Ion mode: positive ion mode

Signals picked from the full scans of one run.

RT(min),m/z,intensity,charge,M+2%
3.83,272.936,1.0e4,-,-
3.83,257.975,6.9e3,1,17
3.83,676.799,2.7e3,2,-
3.83,852.043,2.6e3,-,-
3.83,851.640,2.4e3,-,-
3.83,657.824,2.1e3,-,-
3.84,315.178,5.3e3,-,-
3.84,979.267,2.4e3,-,-
3.84,962.453,2.7e3,-,-
3.84,807.435,2.5e3,-,-
3.85,807.638,2.4e3,-,-
3.85,247.891,2.2e3,-,-
3.85,249.918,2.6e3,-,-
3.86,389.254,3.2e3,-,-
3.86,866.869,2.3e3,-,-
3.87,118.121,7.3e3,-,-
3.87,282.903,4.4e3,-,-
3.88,147.035,2.9e3,-,-
3.88,218.974,2.2e3,-,-
3.88,245.914,2.7e3,-,-
3.90,245.917,2.4e3,-,-
3.90,724.396,2.2e3,-,-
3.91,229.139,2.3e3,-,-
3.93,734.569,2.3e3,-,-
3.93,655.354,5.8e3,-,-
3.93,818.938,5.6e3,2,-
3.93,655.557,5.4e3,-,-
3.93,655.154,2.8e3,-,-
3.94,818.695,3.7e3,2,-
3.94,655.755,3.5e3,-,-
3.95,399.770,5.4e3,2,-
3.95,893.971,2.3e3,-,-
3.95,810.595,2.2e3,-,-
3.96,894.034,2.4e3,-,-
3.96,962.816,2.2e3,-,-
3.96,834.434,2.1e3,-,-
3.96,893.899,3.2e3,-,-
3.97,238.178,2.3e3,-,-
3.97,247.894,2.3e3,-,-
3.97,787.603,3.7e3,-,-
3.97,746.150,3.4e3,2,-
3.97,746.406,3.0e3,-,-
3.97,942.303,2.5e3,-,-
3.97,994.527,2.3e3,3,-
3.98,782.565,7.4e3,1,25
3.98,808.581,3.2e3,1,-
3.98,746.397,3.2e3,-,-
4.00,786.599,6.9e3,-,-
4.00,956.220,2.2e3,-,-
4.01,788.615,2.8e3,-,-
4.01,762.603,2.3e3,-,-
4.01,318.876,1.1e4,-,-
4.01,280.098,8.2e3,-,-
4.01,361.868,2.2e3,-,-
4.02,257.975,5.8e3,-,-
4.02,282.903,4.2e3,-,-
4.04,412.777,2.3e3,-,-
4.04,241.999,2.1e3,-,-
4.05,257.979,5.8e3,-,-
4.05,414.335,4.2e3,-,-
4.05,274.968,2.6e3,-,-
4.06,462.268,4.0e3,-,-
4.06,554.245,3.8e3,-,-
4.08,271.913,2.2e3,-,-
4.09,805.735,2.6e3,-,-
4.10,758.777,3.6e3,-,-
4.11,738.221,4.2e3,-,-
4.13,296.117,5.0e3,-,-
4.14,299.110,8.5e3,-,-
4.14,991.292,2.6e3,-,-
4.14,783.568,2.6e3,-,-
4.14,993.409,2.5e3,-,-
4.15,988.648,1.2e4,-,-
4.15,990.116,3.0e3,-,-
4.15,988.886,8.8e3,-,-
4.15,813.679,2.6e3,-,-
4.15,932.947,2.2e3,-,-
4.16,933.889,5.8e3,-,-
4.16,989.819,3.8e3,-,-
4.16,989.063,3.6e3,-,-
4.16,987.468,3.6e3,-,-
4.16,808.581,3.3e3,-,-
4.16,987.766,3.0e3,-,-
4.16,992.115,2.6e3,-,-
4.17,989.940,3.6e3,-,-
4.17,375.236,3.1e3,-,-
4.17,993.465,2.6e3,-,-
4.18,245.917,2.2e3,-,-
4.20,213.146,3.9e3,-,-
4.20,257.979,5.5e3,-,-
4.21,471.183,1.7e4,1,-
4.21,487.153,2.5e3,-,-
4.21,271.913,2.1e3,-,-
4.21,449.201,2.1e3,-,-
4.23,261.110,8.4e3,-,-
4.23,357.137,4.9e3,-,-
4.23,266.170,3.1e3,-,-
4.24,129.976,2.6e3,-,-
4.25,373.217,2.4e3,-,-
4.26,307.180,8.9e3,1,-
4.26,315.137,2.6e3,-,-
4.26,314.134,6.0e3,-,-
4.27,356.077,3.5e3,-,-
4.28,479.141,1.5e4,1,107
4.28,290.073,1.2e4,1,-
4.28,439.160,4.4e3,-,-
4.28,851.784,3.0e3,-,-
4.28,929.130,4.3e3,-,-
4.28,929.310,3.9e3,-,-
4.28,245.914,2.4e3,-,-
4.28,271.916,2.3e3,-,-
4.29,851.868,2.9e3,-,-
4.30,202.216,8.4e3,-,-
4.30,851.704,3.3e3,-,-
4.31,353.227,2.6e3,-,-
4.31,369.194,2.2e3,-,-
4.32,245.135,6.2e3,-,-
4.32,163.074,3.8e3,-,-
4.33,216.950,3.5e3,-,-
4.33,249.918,2.4e3,-,-
4.34,129.980,2.8e3,-,-
4.35,199.184,9.7e3,-,-
4.35,169.044,5.6e3,-,-
4.35,257.975,5.9e3,1,-
4.36,262.236,7.4e3,-,-
4.37,240.965,2.2e3,-,-
4.38,412.285,6.3e3,-,-
4.38,430.294,5.2e3,-,-
4.38,504.262,3.1e3,-,-
4.38,413.283,2.3e3,-,-
4.38,252.636,2.4e3,-,-
4.38,232.203,2.4e3,-,-
4.39,271.916,2.6e3,-,-
4.39,247.891,2.6e3,-,-
4.40,245.138,9.8e3,-,-
4.40,163.073,5.0e3,-,-
4.40,226.215,3.9e3,-,-
4.40,246.151,1.2e4,1,-
4.40,323.081,3.8e3,-,-
4.40,244.225,3.5e3,-,-
4.41,585.271,2.2e3,-,-
4.42,274.965,2.8e3,-,-
4.42,229.942,2.2e3,-,-
4.43,112.978,1.2e4,-,-
4.43,210.185,4.1e3,-,-
4.45,330.197,3.1e3,-,-
4.45,271.913,2.2e3,-,-
4.45,240.965,2.2e3,-,-
4.46,538.251,7.0e3,1,-
4.46,187.055,3.5e3,-,-
4.46,257.131,3.4e3,-,-
4.46,464.280,1.1e4,1,-
4.47,245.914,2.6e3,-,-
4.48,249.918,2.7e3,-,-
4.48,247.891,2.7e3,-,-
4.49,167.545,2.7e3,-,-
4.51,192.137,3.5e3,-,-
4.51,316.054,1.3e4,-,-
4.51,318.876,1.2e4,-,-
4.51,280.097,8.2e3,-,-
4.51,231.908,7.8e3,-,-
4.52,272.933,1.0e4,-,-
4.52,257.979,6.0e3,-,-
4.53,126.989,4.9e3,-,-
4.53,245.917,2.5e3,-,-
4.54,181.122,6.7e3,-,-
4.54,247.891,2.6e3,-,-
4.54,249.918,2.5e3,-,-
4.54,353.144,3.4e3,-,-
4.54,266.094,2.4e3,-,-
4.55,218.974,2.3e3,-,-
4.56,557.216,4.4e3,-,-
4.56,627.535,2.7e3,-,-
4.57,464.280,8.4e3,1,-
4.57,538.252,6.1e3,1,-
4.59,169.045,5.9e3,-,-
4.60,287.173,1.3e4,1,-
4.60,265.190,5.1e3,-,-
4.60,56.966,2.6e3,-,-
4.60,271.916,2.4e3,-,-
4.60,259.094,2.8e3,-,-
4.60,232.203,2.3e3,-,-
4.61,245.914,2.6e3,-,-
4.62,219.897,5.1e3,-,-
4.62,274.968,2.4e3,-,-
4.62,367.135,1.0e4,1,-
4.64,251.181,2.3e3,-,-
4.65,240.968,2.2e3,-,-
4.65,250.177,1.3e4,-,-
4.66,242.104,2.3e3,-,-
4.66,233.077,2.4e3,-,-
4.67,279.092,1.1e4,-,-
4.67,257.979,5.7e3,-,-
4.67,301.075,4.1e3,1,-
4.67,217.104,2.2e3,-,-
4.68,362.192,5.8e3,1,-
4.68,272.933,1.0e4,-,-
4.68,247.894,3.1e3,-,-
4.70,271.188,1.1e4,1,-
4.71,247.176,3.0e3,-,-
4.72,782.564,3.5e3,1,-
4.72,223.063,2.1e3,-,-
4.73,344.211,5.3e3,1,-
4.73,308.125,4.6e3,-,-
4.73,270.168,3.4e3,-,-
4.73,583.253,2.6e3,-,-
4.73,258.130,2.5e3,-,-
4.75,240.968,2.3e3,-,-
4.77,156.041,5.5e3,-,-
4.77,278.027,2.4e3,-,-
4.77,177.951,2.3e3,-,-
4.78,231.907,6.3e3,-,-
4.78,129.979,3.5e3,-,-
4.79,359.289,9.1e3,1,-
4.79,260.166,4.0e3,-,-
4.79,206.189,2.4e3,-,-
4.79,236.999,3.5e3,-,-
4.81,219.896,4.8e3,-,-
4.81,204.888,2.3e3,-,-
4.81,177.955,2.2e3,-,-
4.83,82.014,4.4e3,-,-
4.83,353.157,3.5e3,-,-
4.84,260.925,4.3e3,-,-
4.84,245.917,2.7e3,-,-
4.86,90.526,5.3e3,-,-
4.86,309.129,7.3e3,1,-
4.86,365.278,3.6e3,1,-
4.86,240.229,2.3e3,-,-
4.87,237.002,3.0e3,-,-
4.88,282.903,4.9e3,-,-
4.88,255.157,4.2e3,-,-
4.88,219.899,4.9e3,-,-
4.88,126.101,2.5e3,-,-
4.89,168.023,3.1e3,-,-
4.89,208.942,5.8e3,-,-
4.89,257.975,5.0e3,-,-
4.89,350.140,3.4e3,-,-
4.89,177.953,2.5e3,-,-
4.90,219.896,5.0e3,-,-
4.90,171.138,3.9e3,-,-
4.91,488.268,7.4e3,1,-
4.91,472.301,6.0e3,1,-
4.91,432.308,5.5e3,-,-
4.91,247.894,3.0e3,-,-
4.91,256.263,3.3e3,-,-
4.91,331.844,2.2e3,-,-
4.92,171.992,4.8e3,-,-
4.93,301.284,2.4e3,-,-
4.93,241.970,2.3e3,-,-
4.94,257.979,5.0e3,-,-
4.94,247.891,2.9e3,-,-
4.95,318.299,4.5e3,-,-
4.95,217.161,2.8e3,-,-
4.95,245.917,2.5e3,-,-
4.97,344.217,4.1e3,-,-
4.99,272.933,9.7e3,-,-
4.99,245.077,5.6e3,1,-
4.99,149.022,2.7e3,-,-
5.00,288.291,9.7e3,1,-
5.00,385.303,9.6e3,1,-
5.00,185.115,4.1e3,-,-
5.00,358.228,3.9e3,-,-
5.01,90.526,5.0e3,-,-
5.01,318.879,1.3e4,-,-
5.01,231.908,7.4e3,-,-
5.01,192.939,4.0e3,-,-
5.01,461.807,2.4e3,-,-
5.01,132.903,2.3e3,-,-
5.02,239.966,1.3e4,-,-
5.02,488.269,1.2e4,1,-
5.02,272.936,1.0e4,-,-
5.02,432.309,9.7e3,1,-
5.02,472.301,9.3e3,1,-
5.02,244.638,4.8e3,-,-
5.02,169.976,3.7e3,-,-
5.02,137.987,3.3e3,-,-
5.02,265.150,3.3e3,-,-
5.03,167.549,3.5e3,-,-
5.03,165.986,2.2e3,-,-
5.05,288.923,2.1e3,-,-
5.05,272.257,1.0e4,1,-
5.05,254.246,6.3e3,1,-
5.06,185.114,4.6e3,-,-
5.06,282.907,4.6e3,-,-
5.06,260.238,3.7e3,-,-
5.07,219.899,5.0e3,-,-
5.07,240.965,2.3e3,-,-
5.08,257.979,5.3e3,-,-
5.08,280.266,2.5e3,-,-
5.08,229.942,2.1e3,-,-
5.10,272.936,9.4e3,-,-
5.10,229.139,2.9e3,-,-
5.10,245.914,2.6e3,-,-
5.10,384.395,2.5e3,-,-
5.11,491.228,1.8e4,1,49
5.11,443.233,7.8e3,1,-
5.11,535.204,5.1e3,1,108
5.12,318.107,8.0e3,1,48
5.12,219.896,5.0e3,-,-
5.13,244.264,3.9e3,-,-
5.13,257.975,5.0e3,-,-
5.13,329.231,2.4e3,-,-
5.16,229.142,2.8e3,-,-
5.17,348.988,5.5e3,1,95
5.17,348.214,5.3e3,1,-
5.17,251.000,3.2e3,-,-
5.18,327.007,3.5e3,-,-
5.18,329.004,3.3e3,-,-
5.18,214.252,1.3e4,1,-
5.18,247.891,2.8e3,-,-
5.19,236.999,3.2e3,-,-
5.19,240.965,2.4e3,-,-
5.19,245.914,2.3e3,-,-
5.20,419.243,3.4e3,1,-
5.21,217.104,2.8e3,-,-
5.21,147.035,3.0e3,-,-
5.22,256.299,6.6e3,-,-
5.22,229.139,3.2e3,-,-
5.22,388.309,2.4e3,1,-
5.23,233.077,2.8e3,-,-
5.24,272.933,1.0e4,-,-
5.24,228.267,4.9e3,-,-
5.24,219.899,4.7e3,-,-
5.24,256.954,4.3e3,-,-
5.24,158.960,1.1e4,-,-
5.24,247.891,3.0e3,-,-
5.25,272.936,1.0e4,-,-
5.25,344.278,9.4e3,1,-
5.25,244.264,2.2e3,-,-
5.26,96.960,2.6e3,-,-
5.27,215.092,4.6e3,-,-
5.27,204.888,2.2e3,-,-
5.28,238.216,6.0e3,-,-
5.28,176.971,3.7e3,-,-
5.29,282.903,5.1e3,-,-
5.29,260.238,3.1e3,-,-
5.29,288.916,2.2e3,-,-
5.30,272.936,9.8e3,-,-
5.30,839.462,5.2e3,-,-
5.30,847.052,2.7e3,-,-
5.30,147.035,2.6e3,-,-
5.30,846.851,2.4e3,1,-
5.31,839.665,5.1e3,-,-
5.31,839.864,3.7e3,-,-
5.31,847.252,2.8e3,-,-
5.31,274.965,2.3e3,-,-
5.31,839.263,4.5e3,1,-
5.32,217.104,2.8e3,-,-
5.32,125.083,2.1e3,-,-
5.33,174.127,1.5e4,1,-
5.33,154.002,2.3e3,-,-
5.34,297.875,2.5e3,-,-
5.34,209.190,4.7e3,1,-
5.35,298.274,1.2e4,1,-
5.35,320.257,3.6e3,-,-
5.35,213.138,2.4e3,-,-
5.35,409.305,2.3e3,-,-
5.35,413.337,7.5e3,-,-
5.35,375.199,4.2e3,1,-
5.35,168.028,3.6e3,-,-
5.35,397.181,2.8e3,-,-
5.35,238.943,2.3e3,-,-
5.36,128.951,1.7e4,-,-
5.36,245.917,2.6e3,-,-
5.36,149.081,2.6e3,-,-
5.36,324.234,1.0e4,1,-
5.36,154.004,2.7e3,-,-
5.38,453.174,6.8e3,1,-
5.38,301.075,3.2e3,-,-
5.39,70.014,2.3e3,-,-
5.40,272.933,9.7e3,-,-
5.40,219.899,4.6e3,-,-
5.40,247.891,3.3e3,-,-
5.40,245.914,2.4e3,-,-
5.42,453.166,8.0e3,1,-
5.42,415.211,7.0e3,1,-
5.42,514.313,5.1e3,1,-
5.43,286.272,5.8e3,1,-
5.44,147.035,2.9e3,-,-
5.44,414.325,2.5e3,-,-
5.45,362.173,5.6e3,1,-
5.45,325.138,1.0e4,1,-
5.45,159.076,8.1e3,-,-
5.45,482.323,4.4e3,1,-
5.46,268.261,1.1e4,1,-
5.46,307.127,8.2e3,1,-
5.46,521.216,5.4e3,1,-
5.46,230.119,3.7e3,2,-
5.46,538.205,2.5e3,-,-
5.46,381.204,2.4e3,-,-
5.46,443.272,2.6e3,-,-
5.46,234.040,2.1e3,-,-
5.47,168.023,3.2e3,-,-
5.48,288.200,1.6e4,1,6
5.49,337.235,5.0e3,-,-
5.50,304.915,5.9e3,-,-
5.50,219.896,4.7e3,-,-
5.50,302.918,9.7e3,-,-
5.50,293.209,8.6e3,1,-
5.51,395.326,6.1e3,1,-
